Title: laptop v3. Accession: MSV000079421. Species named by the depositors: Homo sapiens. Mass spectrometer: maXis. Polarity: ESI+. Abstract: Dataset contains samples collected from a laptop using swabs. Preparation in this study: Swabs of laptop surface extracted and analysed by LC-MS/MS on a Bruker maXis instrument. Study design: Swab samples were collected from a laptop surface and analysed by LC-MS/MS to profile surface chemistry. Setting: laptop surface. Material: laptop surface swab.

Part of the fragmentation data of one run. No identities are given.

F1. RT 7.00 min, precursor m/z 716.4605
[163.0772,3]|[177.1152,3]|[177.1708,3]|
[201.1667,3]|[205.0520,3]|[227.1223,3]|
[232.1283,3]|[271.1083,3]|[281.1866,3]|
[283.1574,3]|[289.2057,4]|[319.2043,4]|
[325.2670,7]|[333.1597,3]|[349.2053,3]|
[365.1435,4]|[377.2613,3]|[401.2366,6]|
[409.3439,4]|[417.2282,5]|[428.9204,3]|
[443.1919,4]|[463.2528,3]|[469.3288,3]|
[469.7898,3]|[503.3450,3]|[548.3090,3]|
[565.3372,3]|[633.4473,6]|[647.3624,4]|
[659.4555,4]|[695.4911,3]|[713.4514,6]|
[714.4492,8]|[714.5350,6]|[716.4620,100]

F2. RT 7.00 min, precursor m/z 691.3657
[113.8588,4]|[142.9363,6]|[147.0249,4]|
[147.0949,4]|[149.0209,4]|[149.0937,6]|
[163.0752,6]|[203.8038,4]|[228.0685,4]|
[239.0885,7]|[281.2332,4]|[287.1453,5]|
[308.1042,4]|[317.1705,5]|[319.1901,5]|
[325.1916,5]|[333.2097,4]|[348.2555,5]|
[363.2119,5]|[365.1307,9]|[375.2824,4]|
[417.2191,6]|[419.2303,5]|[458.2374,4]|
[509.3365,4]|[527.3934,5]|[571.4178,26]|
[572.4191,5]|[591.3942,5]|[611.4144,5]|
[631.3481,4]|[675.4215,4]|[687.5343,5]|
[688.4269,5]|[689.4566,12]|[691.3641,100]

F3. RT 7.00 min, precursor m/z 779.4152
[117.0811,6]|[124.9953,6]|[148.8170,7]|
[151.1099,6]|[167.0756,7]|[172.1201,6]|
[175.1097,6]|[181.0965,6]|[184.0940,6]|
[186.1135,6]|[193.1286,6]|[203.1004,7]|
[206.0613,8]|[261.1143,9]|[283.1139,10]|
[283.2176,7]|[287.1950,8]|[295.2053,7]|
[300.2697,6]|[370.2989,7]|[467.3105,13]|
[474.3610,6]|[477.3236,6]|[499.2533,6]|
[521.3077,8]|[537.3474,8]|[587.8741,6]|
[659.4739,23]|[694.4528,8]|[694.9565,8]|
[719.5089,6]|[738.4828,7]|[775.5140,11]|
[776.5248,15]|[777.5107,12]|[779.4170,100]

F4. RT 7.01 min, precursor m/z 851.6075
[119.0907,1]|[184.0778,2]|[207.1504,1]|
[211.1101,1]|[237.1053,1]|[277.2359,1]|
[283.0103,2]|[297.1423,1]|[311.1169,1]|
[357.2356,2]|[361.1873,1]|[362.0230,1]|
[362.2387,1]|[379.1754,2]|[397.1850,1]|
[417.2795,1]|[429.2872,1]|[448.2888,2]|
[481.2681,2]|[481.3815,2]|[482.9709,1]|
[513.3094,2]|[525.3292,1]|[554.3792,1]|
[597.3964,1]|[641.3810,2]|[672.4342,3]|
[701.3931,2]|[707.9704,2]|[756.1556,1]|
[760.5035,1]|[765.4965,2]|[804.5150,1]|
[849.4883,2]|[849.5508,3]|[851.6046,100]

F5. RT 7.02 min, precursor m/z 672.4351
[125.0954,1]|[157.0272,1]|[177.1127,2]|
[211.0957,1]|[281.1805,1]|[291.1830,1]|
[313.2109,1]|[317.2711,1]|[318.1892,1]|
[326.2295,1]|[334.2169,1]|[347.2540,2]|
[349.1543,2]|[359.2103,2]|[361.2278,1]|
[394.8857,1]|[401.2272,1]|[419.2747,1]|
[432.2547,1]|[463.3214,1]|[513.3575,1]|
[525.3456,1]|[528.8309,1]|[539.4424,1]|
[550.0195,1]|[562.6125,1]|[613.3870,1]|
[638.3277,1]|[661.3561,1]|[669.4291,4]|
[670.4299,3]|[670.5260,1]|[672.4349,100]

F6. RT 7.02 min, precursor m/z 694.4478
[139.1077,3]|[165.1688,3]|[185.0768,4]|
[185.1436,3]|[195.1041,3]|[299.2027,3]|
[300.1802,3]|[313.1987,3]|[343.2188,3]|
[347.2542,6]|[348.2606,4]|[350.2885,3]|
[365.7062,3]|[366.1490,3]|[367.2812,5]|
[384.2357,3]|[401.2203,4]|[451.3473,3]|
[503.3082,3]|[521.3578,3]|[537.3154,3]|
[557.4596,3]|[575.1002,3]|[653.7533,3]|
[666.6288,3]|[690.4317,3]|[691.3689,30]|
[691.4429,12]|[691.5569,3]|[691.9178,3]|
[692.2385,3]|[692.3676,14]|[692.4123,10]|
[692.4636,7]|[692.5213,6]|[694.4446,100]

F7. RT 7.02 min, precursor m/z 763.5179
[107.0816,5]|[115.0481,4]|[130.0023,4]|
[135.0914,4]|[142.9522,4]|[159.1223,5]|
[163.0696,4]|[173.1313,5]|[190.1557,4]|
[205.1461,5]|[215.0724,4]|[241.1273,4]|
[278.1140,4]|[324.0187,5]|[336.0662,5]|
[365.1398,7]|[369.3087,4]|[420.2912,4]|
[422.2953,4]|[465.3448,4]|[491.3363,4]|
[507.2831,6]|[521.3426,7]|[601.4128,4]|
[660.4558,6]|[676.9628,4]|[686.7142,4]|
[689.6824,6]|[694.4539,7]|[694.9528,5]|
[753.9317,5]|[759.4908,7]|[760.4908,6]|
[760.8107,4]|[761.4977,10]|[763.5156,100]

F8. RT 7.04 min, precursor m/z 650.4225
[155.1016,1]|[188.0993,1]|[199.1248,1]|
[233.0710,1]|[271.9999,1]|[347.2579,1]|
[368.1519,1]|[390.1937,1]|[405.8156,1]|
[449.3423,1]|[476.3124,1]|[488.8098,1]|
[505.3217,1]|[513.0281,1]|[518.7597,1]|
[520.3008,1]|[580.3849,1]|[607.4004,1]|
[611.4273,1]|[613.9771,1]|[632.3835,1]|
[640.4506,1]|[647.3415,2]|[647.4253,4]|
[647.7600,1]|[647.9409,1]|[648.1045,2]|
[648.2025,1]|[648.4238,3]|[648.7811,2]|
[648.9053,1]|[650.4221,100]

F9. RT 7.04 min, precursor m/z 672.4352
[121.1022,3]|[149.1400,2]|[179.1112,3]|
[197.0366,3]|[248.1376,2]|[312.3073,2]|
[328.1988,3]|[333.1729,2]|[346.7620,3]|
[347.2564,59]|[348.2563,12]|[349.1535,3]|
[365.1303,4]|[381.3008,2]|[399.2487,2]|
[401.2198,3]|[411.2939,3]|[411.3683,4]|
[423.3137,3]|[427.3548,5]|[427.4215,3]|
[469.3810,2]|[487.3293,4]|[530.8681,3]|
[546.3138,4]|[607.5833,3]|[611.4568,4]|
[612.1454,2]|[641.4335,3]|[648.0977,3]|
[653.4409,3]|[669.3877,4]|[669.4379,6]|
[669.7957,3]|[670.4429,7]|[672.4335,100]

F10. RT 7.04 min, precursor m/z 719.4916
[135.1122,3]|[137.0701,3]|[139.0468,3]|
[140.1087,3]|[177.0967,3]|[184.0199,3]|
[189.0797,3]|[209.1214,3]|[221.1072,3]|
[239.0845,3]|[305.1404,3]|[347.2596,3]|
[363.1327,3]|[364.3539,3]|[365.1269,3]|
[373.2469,3]|[375.2142,3]|[375.2804,3]|
[397.2010,3]|[399.2110,3]|[417.2193,3]|
[426.6916,3]|[429.2669,3]|[463.2519,5]|
[503.3589,3]|[631.4362,3]|[650.4246,7]|
[650.9297,3]|[651.4346,3]|[701.4093,4]|
[705.4371,3]|[716.4627,4]|[716.9710,4]|
[717.4136,3]|[717.4924,7]|[719.4899,100]

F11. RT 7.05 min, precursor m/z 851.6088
[127.1119,3]|[145.1216,4]|[147.1177,4]|
[159.0045,4]|[171.1030,4]|[203.1460,4]|
[223.1759,4]|[228.1345,4]|[248.1658,3]|
[254.1028,4]|[293.2176,4]|[295.1485,4]|
[309.2798,7]|[321.2329,4]|[325.2981,4]|
[333.3016,4]|[359.1836,5]|[361.2518,4]|
[369.2260,6]|[383.2215,4]|[388.2870,4]|
[449.3025,4]|[479.2890,5]|[487.2371,4]|
[505.3346,5]|[533.2686,5]|[595.4008,5]|
[737.6084,4]|[817.5191,4]|[833.0459,4]|
[836.5621,4]|[848.5334,5]|[848.5859,5]|
[849.5273,8]|[849.5717,10]|[851.6049,100]

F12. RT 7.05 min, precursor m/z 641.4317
[98.0298,4]|[133.0857,4]|[151.0402,4]|
[161.1430,4]|[177.1186,7]|[210.1204,5]|
[211.0929,4]|[230.1966,4]|[231.1237,4]|
[235.8639,4]|[251.1759,4]|[252.1318,4]|
[259.0814,4]|[268.0005,4]|[312.0965,4]|
[317.1675,6]|[345.2105,5]|[347.2657,5]|
[355.2673,4]|[364.3387,4]|[366.2809,4]|
[426.2029,4]|[483.3996,4]|[484.3051,4]|
[496.3389,4]|[563.6841,4]|[597.4070,5]|
[599.3677,4]|[610.4148,5]|[611.8980,4]|
[621.4674,4]|[638.4169,8]|[639.3333,4]|
[639.4266,15]|[639.9177,4]|[641.4343,100]

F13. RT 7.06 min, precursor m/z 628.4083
[98.0356,1]|[102.0693,1]|[166.0933,1]|
[175.1308,1]|[176.1481,1]|[188.1046,1]|
[217.1875,1]|[284.1689,1]|[289.1653,1]|
[316.2059,1]|[317.1613,1]|[333.1925,1]|
[336.2375,1]|[347.2595,1]|[355.8033,1]|
[357.3992,1]|[359.3568,1]|[390.2425,1]|
[419.8877,1]|[437.3382,1]|[439.7701,1]|
[522.3754,1]|[605.3646,1]|[611.6384,1]|
[622.9324,1]|[624.8898,1]|[625.3895,3]|
[625.4096,1]|[625.4198,2]|[625.4637,2]|
[625.8909,1]|[626.3802,2]|[626.4326,1]|
[626.5099,1]|[628.4095,100]

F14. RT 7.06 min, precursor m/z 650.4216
[249.1377,2]|[251.2451,2]|[261.1080,2]|
[265.1724,2]|[281.8707,2]|[283.2621,3]|
[287.2006,2]|[295.1249,2]|[335.2033,2]|
[347.2566,3]|[359.2195,3]|[361.2454,3]|
[393.3146,2]|[395.2138,4]|[407.3247,2]|
[409.2073,2]|[449.1892,3]|[589.4327,3]|
[628.0699,2]|[646.9307,2]|[647.0641,2]|
[647.3508,3]|[647.4132,4]|[647.4675,7]|
[647.9174,3]|[648.0999,6]|[648.3578,3]|
[648.3988,5]|[648.4445,14]|[648.7741,3]|
[648.9186,6]|[650.4209,100]

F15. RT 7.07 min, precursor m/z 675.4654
[95.0870,2]|[135.0428,2]|[163.1103,2]|
[171.1146,4]|[185.1544,2]|[203.1317,2]|
[211.0755,2]|[234.1201,2]|[234.1566,3]|
[258.1378,2]|[260.1430,2]|[265.0979,2]|
[288.1754,3]|[317.1701,2]|[347.2521,19]|
[348.2583,9]|[359.2164,2]|[360.2167,3]|
[375.1853,2]|[377.2287,2]|[377.2653,2]|
[385.0530,2]|[385.3535,2]|[392.2663,2]|
[401.2258,2]|[407.2327,2]|[419.2272,4]|
[429.2666,2]|[433.2516,2]|[617.3780,2]|
[641.4323,3]|[641.9408,3]|[672.4388,7]|
[672.9435,8]|[673.4388,5]|[675.4642,100]

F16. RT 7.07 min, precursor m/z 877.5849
[107.0843,5]|[109.1045,5]|[184.0750,8]|
[193.1204,4]|[221.1225,4]|[227.1713,4]|
[233.1173,4]|[319.2269,6]|[329.1612,4]|
[352.3310,4]|[353.2610,5]|[373.2398,4]|
[379.3306,6]|[417.3123,4]|[431.3043,4]|
[449.3378,5]|[463.3406,5]|[468.2526,4]|
[509.3442,4]|[534.3555,4]|[606.8871,4]|
[647.3879,4]|[689.4318,5]|[814.0426,4]|
[816.5295,4]|[859.5538,4]|[873.5696,5]|
[874.5168,6]|[874.5657,5]|[874.5845,4]|
[874.6063,6]|[875.5504,7]|[875.5688,6]|
[875.5811,5]|[875.6640,5]|[877.5819,100]

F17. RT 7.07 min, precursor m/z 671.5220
[119.0891,5]|[121.1000,6]|[137.1376,6]|
[143.0877,10]|[151.0719,6]|[153.1369,6]|
[193.1232,8]|[227.1293,7]|[243.1047,6]|
[253.1684,6]|[266.1869,6]|[283.2594,9]|
[287.1899,8]|[313.2163,7]|[320.1609,7]|
[334.6787,7]|[345.2008,6]|[347.2566,100]|
[348.2590,17]|[349.2082,8]|[349.2690,6]|
[359.2232,7]|[360.2281,6]|[361.2361,9]|
[371.1873,6]|[417.2555,5]|[419.2177,9]|
[571.4150,6]|[585.8366,6]|[606.8852,6]|
[628.9323,5]|[635.8733,5]|[645.0621,5]|
[652.3938,6]|[657.4368,5]|[669.4503,8]

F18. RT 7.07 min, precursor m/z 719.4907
[129.0518,19]|[167.1136,15]|[212.1023,15]|
[215.1366,17]|[231.1327,17]|[251.2073,17]|
[265.1400,15]|[278.1472,15]|[313.2215,15]|
[339.6958,18]|[347.1358,15]|[359.2135,17]|
[365.1343,17]|[393.2949,18]|[394.3011,17]|
[401.2281,38]|[417.2223,16]|[418.2370,17]|
[458.3441,15]|[465.8760,15]|[468.2956,16]|
[475.3015,18]|[491.3407,15]|[579.3713,17]|
[673.3923,16]|[687.4570,15]|[693.0864,16]|
[698.7996,15]|[699.5037,22]|[715.4633,15]|
[716.4313,20]|[716.4922,16]|[716.8127,17]|
[716.9672,23]|[717.4824,30]|[719.4904,100]

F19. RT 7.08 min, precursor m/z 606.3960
[97.0732,1]|[161.1328,1]|[181.0724,1]|
[211.0967,1]|[211.1795,1]|[267.1188,1]|
[267.1652,1]|[269.1083,1]|[283.1733,1]|
[283.2636,1]|[291.1061,1]|[293.1794,1]|
[295.2054,1]|[317.1744,1]|[337.1607,1]|
[349.1809,1]|[453.3469,1]|[493.2423,1]|
[565.3690,1]|[586.2458,1]|[603.4182,3]|
[603.4245,3]|[604.1849,1]|[604.3082,1]|
[604.4288,4]|[606.3962,100]

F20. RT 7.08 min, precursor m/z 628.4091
[171.1115,2]|[209.1313,2]|[261.1478,2]|
[267.1708,2]|[276.1576,2]|[318.1821,2]|
[331.2091,3]|[344.2556,2]|[347.1858,2]|
[347.2535,3]|[361.2213,2]|[395.3502,2]|
[425.3451,3]|[439.3074,2]|[439.3402,2]|
[494.1879,2]|[506.3253,3]|[547.4295,2]|
[603.3602,2]|[614.6863,2]|[617.3960,2]|
[621.4293,2]|[624.8817,2]|[625.3890,3]|
[625.4424,3]|[625.8627,2]|[626.4106,2]|
[626.5209,3]|[628.4083,100]

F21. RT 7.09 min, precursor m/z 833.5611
[123.0841,3]|[184.0763,5]|[240.2449,3]|
[243.1323,4]|[249.1189,3]|[291.2025,3]|
[293.2134,3]|[310.1636,3]|[317.1613,3]|
[347.2553,3]|[399.2166,5]|[403.2236,3]|
[421.3103,3]|[435.2977,4]|[437.2633,3]|
[447.3041,4]|[488.5941,4]|[491.3848,3]|
[493.3226,4]|[505.3187,6]|[507.3267,4]|
[509.3466,8]|[509.3950,3]|[523.3166,3]|
[551.2857,4]|[552.3163,3]|[589.3940,3]|
[607.4091,3]|[628.4309,3]|[673.3923,3]|
[689.4031,3]|[757.4630,3]|[771.5194,3]|
[831.5190,4]|[831.5380,4]|[833.5582,100]

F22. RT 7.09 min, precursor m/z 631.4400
[133.1133,2]|[135.0798,2]|[145.1034,2]|
[183.1145,3]|[209.1304,2]|[215.0899,2]|
[223.1045,3]|[235.1374,2]|[258.2337,2]|
[265.1530,2]|[286.2881,2]|[306.1319,3]|
[331.1484,2]|[331.2151,2]|[335.2064,2]|
[349.7118,2]|[371.2492,2]|[375.1997,5]|
[389.2499,4]|[390.2576,3]|[422.3279,2]|
[445.2583,2]|[505.3369,3]|[524.2740,2]|
[558.0231,2]|[563.3639,2]|[565.4083,3]|
[602.0372,2]|[616.4230,2]|[621.4008,3]|
[628.4088,36]|[628.5035,3]|[628.9125,27]|
[629.4118,16]|[629.9078,5]|[631.4383,100]

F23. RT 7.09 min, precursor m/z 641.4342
[93.0695,3]|[116.0891,3]|[123.0774,4]|
[140.8770,3]|[151.0710,3]|[159.0220,3]|
[172.9769,3]|[187.1087,3]|[197.0477,3]|
[199.1019,3]|[207.1332,4]|[243.1168,3]|
[256.0908,3]|[261.1916,3]|[319.2293,3]|
[331.2172,3]|[345.2043,5]|[347.2525,3]|
[365.1398,8]|[406.4004,3]|[437.3463,5]|
[449.3504,3]|[467.3169,3]|[515.3726,3]|
[597.4908,3]|[599.3398,3]|[606.3929,43]|
[606.8958,28]|[607.3964,11]|[607.9016,5]|
[608.0016,3]|[608.8923,3]|[621.0875,3]|
[638.4440,3]|[639.4188,10]|[641.4349,100]

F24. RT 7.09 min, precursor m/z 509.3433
[99.0621,8]|[105.0704,9]|[109.0952,8]|
[132.0485,8]|[132.9986,8]|[133.0995,9]|
[145.8195,9]|[163.0772,8]|[163.1179,9]|
[170.0913,8]|[179.1856,8]|[181.1714,7]|
[197.0779,19]|[229.1206,7]|[238.1843,8]|
[239.1858,7]|[254.1057,8]|[263.0556,9]|
[267.1318,8]|[267.1578,8]|[268.1989,9]|
[275.2133,11]|[313.2628,21]|[314.0067,8]|
[319.2400,8]|[347.2321,8]|[367.2784,9]|
[428.3360,8]|[435.2987,7]|[452.2045,8]|
[453.3004,7]|[479.8687,9]|[495.3556,8]|
[507.3590,15]|[507.3681,10]|[509.3447,100]

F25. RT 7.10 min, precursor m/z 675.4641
[52.0682,12]|[91.0547,12]|[107.0528,11]|
[117.8397,12]|[123.0818,12]|[133.0651,11]|
[189.1249,14]|[198.9840,11]|[220.0852,12]|
[224.1453,12]|[258.1570,11]|[261.1080,11]|
[289.2870,12]|[294.2256,11]|[305.2870,11]|
[347.2619,19]|[350.2959,11]|[365.1312,26]|
[401.2306,14]|[402.2360,24]|[405.2962,15]|
[419.2620,12]|[428.3483,14]|[435.3029,15]|
[443.2646,12]|[448.6552,11]|[515.3636,13]|
[606.3954,27]|[606.8996,30]|[607.8917,11]|
[641.4561,15]|[641.9325,14]|[659.4573,18]|
[672.4464,20]|[673.4536,32]|[675.4603,100]

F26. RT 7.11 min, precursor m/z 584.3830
[139.0420,1]|[151.0679,1]|[156.0991,1]|
[188.1155,1]|[233.8372,1]|[251.1253,1]|
[259.1484,1]|[261.1144,1]|[261.1385,2]|
[277.2194,1]|[295.2292,1]|[307.1173,1]|
[317.1750,2]|[325.2799,1]|[326.0730,1]|
[347.2498,1]|[357.9821,1]|[414.3097,1]|
[439.2907,1]|[447.2873,1]|[453.3977,1]|
[512.5099,1]|[512.7846,1]|[532.3440,1]|
[541.7958,1]|[579.8306,1]|[581.3671,2]|
[581.8917,1]|[582.3778,1]|[582.4307,1]|
[584.3828,100]

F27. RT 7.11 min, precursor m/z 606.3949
[67.0930,1]|[167.1424,1]|[178.0693,1]|
[195.1069,1]|[207.1332,1]|[208.0819,1]|
[214.1577,2]|[217.1596,2]|[219.2128,1]|
[228.0923,1]|[233.2264,1]|[261.1883,2]|
[283.2611,3]|[289.1517,1]|[293.1742,1]|
[293.2202,1]|[319.1582,1]|[325.2548,1]|
[365.1320,2]|[386.2362,1]|[391.3648,1]|
[421.2824,2]|[425.3104,2]|[438.1827,1]|
[443.3553,1]|[491.8168,2]|[525.8124,1]|
[547.3663,2]|[599.5757,2]|[603.4421,30]|
[604.4395,7]|[606.3950,100]

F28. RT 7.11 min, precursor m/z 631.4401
[177.1232,5]|[177.1709,5]|[181.0912,5]|
[215.1220,5]|[233.1231,5]|[261.1475,8]|
[269.1474,5]|[299.2232,5]|[305.1758,5]|
[307.1948,5]|[313.1967,7]|[333.1765,6]|
[335.2124,5]|[343.8167,5]|[359.1932,5]|
[359.2399,5]|[375.1935,6]|[389.2494,8]|
[397.0779,5]|[427.2378,5]|[441.9162,5]|
[447.2877,10]|[483.3468,6]|[489.3020,7]|
[504.3584,6]|[505.3266,6]|[506.3408,10]|
[507.3459,7]|[558.0889,5]|[563.3978,7]|
[589.3444,7]|[628.0748,6]|[628.4081,18]|
[628.9128,26]|[629.4151,10]|[631.4376,100]

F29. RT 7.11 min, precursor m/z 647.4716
[110.9600,3]|[112.0771,3]|[121.0627,3]|
[151.9433,3]|[152.1176,3]|[168.0847,3]|
[193.1038,3]|[209.1068,3]|[289.2160,3]|
[295.1579,3]|[305.1837,3]|[320.2284,4]|
[321.1770,4]|[334.2096,3]|[351.2158,3]|
[365.3146,3]|[391.1543,3]|[392.3568,3]|
[405.2666,4]|[434.2870,3]|[434.4279,3]|
[451.2281,3]|[468.0503,3]|[473.3049,3]|
[484.8606,3]|[489.3598,3]|[529.4391,3]|
[547.8390,3]|[567.3627,3]|[583.4421,3]|
[589.3300,3]|[604.4255,3]|[617.9742,3]|
[645.4280,10]|[645.7597,3]|[647.4675,100]

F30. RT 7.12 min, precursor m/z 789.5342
[111.0417,3]|[130.0794,4]|[150.0422,4]|
[153.1024,3]|[164.1022,3]|[167.1039,3]|
[188.0801,3]|[207.1475,4]|[209.0982,3]|
[249.1848,3]|[268.1208,3]|[281.1263,3]|
[407.2065,3]|[407.4433,3]|[417.2230,4]|
[431.2877,3]|[433.3260,3]|[435.2489,3]|
[447.2311,3]|[452.1791,4]|[465.3186,3]|
[471.3161,4]|[507.2770,6]|[543.3475,3]|
[606.3846,4]|[760.4925,3]|[762.3526,3]|
[785.5021,5]|[785.5545,12]|[786.0573,18]|
[786.1517,3]|[786.5463,5]|[787.0460,4]|
[787.4923,7]|[788.0263,4]|[789.5310,100]

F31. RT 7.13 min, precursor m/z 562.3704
[101.0553,1]|[109.1057,1]|[149.1376,1]|
[152.0758,1]|[209.1243,1]|[236.1401,1]|
[261.1446,1]|[265.1111,1]|[279.0934,1]|
[283.2599,1]|[291.1928,1]|[334.2499,1]|
[349.2743,1]|[380.3076,1]|[386.1115,1]|
[395.2023,1]|[438.3247,1]|[441.3274,1]|
[442.2971,1]|[495.3737,1]|[496.8354,1]|
[516.6108,1]|[523.5264,1]|[532.0005,1]|
[538.2842,1]|[545.3755,1]|[558.6580,1]|
[559.4153,10]|[559.4848,1]|[560.1315,1]|
[560.4171,4]|[562.3704,100]

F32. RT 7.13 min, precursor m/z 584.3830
[70.9754,1]|[71.0458,1]|[105.0725,1]|
[117.0705,1]|[119.0084,1]|[128.0823,1]|
[133.0882,2]|[155.1021,1]|[167.1478,1]|
[179.1112,1]|[243.0519,1]|[260.1965,1]|
[261.1411,1]|[292.1436,1]|[293.1702,2]|
[299.2646,1]|[315.1462,2]|[317.2395,1]|
[333.7011,1]|[337.7528,1]|[361.2330,2]|
[373.2287,1]|[421.2569,1]|[455.3777,1]|
[463.2962,1]|[521.2403,1]|[543.2908,2]|
[563.4199,2]|[570.5223,1]|[581.3934,3]|
[582.3835,1]|[582.8241,2]|[584.3829,100]

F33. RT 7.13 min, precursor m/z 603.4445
[108.0882,2]|[111.0428,2]|[149.1425,2]|
[183.1200,2]|[200.1388,2]|[217.0925,2]|
[228.1350,2]|[233.0778,2]|[239.1983,2]|
[247.1307,3]|[250.1434,2]|[251.2201,2]|
[274.1431,3]|[285.8544,2]|[303.1629,3]|
[320.2039,2]|[349.1620,3]|[362.2050,2]|
[365.1335,2]|[427.3568,2]|[430.2180,2]|
[439.2619,2]|[461.3465,2]|[475.2282,2]|
[483.3385,2]|[535.3326,3]|[536.3345,3]|
[538.8657,2]|[562.8772,2]|[568.8469,3]|
[587.3639,3]|[600.4097,3]|[600.7308,2]|
[601.3662,4]|[601.4148,3]|[603.4431,100]

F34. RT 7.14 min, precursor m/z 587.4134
[117.0683,6]|[121.8518,7]|[123.1195,6]|
[145.0977,6]|[159.0121,6]|[174.1242,5]|
[192.1739,5]|[200.1106,6]|[201.1669,5]|
[202.1355,5]|[231.1298,5]|[251.2044,6]|
[257.1104,5]|[263.1817,7]|[279.1599,6]|
[287.1436,5]|[315.1513,8]|[317.1684,7]|
[331.1725,5]|[339.3810,5]|[386.8308,6]|
[429.2711,6]|[437.2596,6]|[510.1273,7]|
[518.4293,6]|[571.1114,5]|[576.3890,6]|
[584.1393,5]|[584.3811,89]|[584.4739,6]|
[584.8848,66]|[584.9567,9]|[585.3880,28]|
[585.4553,6]|[585.8929,10]|[587.4114,100]

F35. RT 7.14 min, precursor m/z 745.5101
[111.0816,5]|[138.8312,3]|[157.0622,3]|
[165.1178,3]|[171.0628,3]|[172.0734,3]|
[244.1537,3]|[245.0961,3]|[268.2057,3]|
[280.1708,3]|[308.1535,3]|[336.2597,3]|
[337.7747,3]|[347.1510,3]|[377.3506,3]|
[379.2225,3]|[390.6850,3]|[391.0073,3]|
[398.3513,3]|[417.2776,3]|[436.2414,3]|
[446.2724,3]|[448.3018,3]|[463.2604,4]|
[466.1769,4]|[506.3148,3]|[562.3668,4]|
[602.4233,3]|[659.4378,3]|[727.4435,3]|
[741.4455,4]|[742.4910,3]|[742.5726,4]|
[743.4555,8]|[743.6017,3]|[745.5081,100]

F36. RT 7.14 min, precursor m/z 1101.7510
[81.0892,4]|[137.0609,4]|[163.1561,4]|
[203.1716,4]|[213.0419,4]|[229.0787,4]|
[275.1674,5]|[277.1534,5]|[323.1212,4]|
[399.2885,4]|[427.2136,4]|[429.2752,4]|
[441.2400,4]|[449.2838,4]|[472.3239,4]|
[506.7509,5]|[507.3791,4]|[515.3370,4]|
[555.4009,4]|[591.4046,5]|[593.1953,4]|
[604.3837,4]|[614.3763,4]|[633.4177,5]|
[639.4692,4]|[651.9553,4]|[695.3189,4]|
[695.5287,4]|[707.4315,5]|[727.4688,4]|
[742.1359,4]|[829.5602,4]|[1084.5304,4]|
[1098.6521,5]|[1099.6505,5]|[1101.7452,100]

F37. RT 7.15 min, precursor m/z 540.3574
[105.0726,1]|[109.0664,1]|[130.0524,1]|
[133.0862,2]|[142.9453,1]|[151.1089,1]|
[169.0791,1]|[186.0922,1]|[190.0491,1]|
[199.1191,1]|[201.0882,1]|[208.0963,1]|
[211.0932,1]|[233.0872,1]|[234.9397,1]|
[351.1867,1]|[355.0805,1]|[371.1728,1]|
[408.3745,1]|[439.2970,1]|[450.3974,1]|
[455.3273,1]|[537.3046,2]|[537.3414,2]|
[537.3746,3]|[537.8420,1]|[538.3737,2]|
[540.3571,100]

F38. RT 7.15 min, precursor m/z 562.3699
[559.4171,97]|[560.4210,68]|[562.3686,100]

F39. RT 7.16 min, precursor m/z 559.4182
[105.0747,1]|[109.0996,2]|[111.1194,2]|
[112.9929,1]|[117.0778,1]|[144.0835,1]|
[146.0840,2]|[155.0280,1]|[163.0725,1]|
[172.0944,1]|[179.1034,1]|[194.0615,2]|
[196.2115,1]|[277.1703,1]|[277.2043,1]|
[289.1802,2]|[291.1925,3]|[301.2140,10]|
[302.2193,3]|[305.1487,1]|[311.3456,2]|
[313.2608,1]|[327.1410,1]|[341.9248,1]|
[348.2560,1]|[361.2362,1]|[361.9935,1]|
[386.3308,1]|[419.2790,1]|[438.5392,1]|
[473.4055,1]|[500.3215,1]|[552.8597,1]|
[557.3878,4]|[557.6204,2]|[559.4174,100]

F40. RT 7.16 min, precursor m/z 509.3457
[95.0871,6]|[121.1010,6]|[122.0606,6]|
[143.0856,6]|[149.1354,6]|[159.1133,10]|
[161.0574,5]|[165.0567,6]|[171.1228,6]|
[184.0746,5]|[187.1447,6]|[190.0930,6]|
[195.0621,6]|[197.0818,15]|[203.1863,6]|
[221.1489,5]|[225.1293,6]|[226.1646,7]|
[227.0609,5]|[227.1796,6]|[233.0872,6]|
[235.8734,6]|[237.0904,7]|[251.1795,6]|
[253.1072,9]|[257.2451,10]|[257.2979,6]|
[313.2786,16]|[314.2802,8]|[421.3282,5]|
[441.2234,6]|[446.3317,11]|[469.3471,5]|
[506.3724,11]|[507.3384,16]|[509.3456,100]
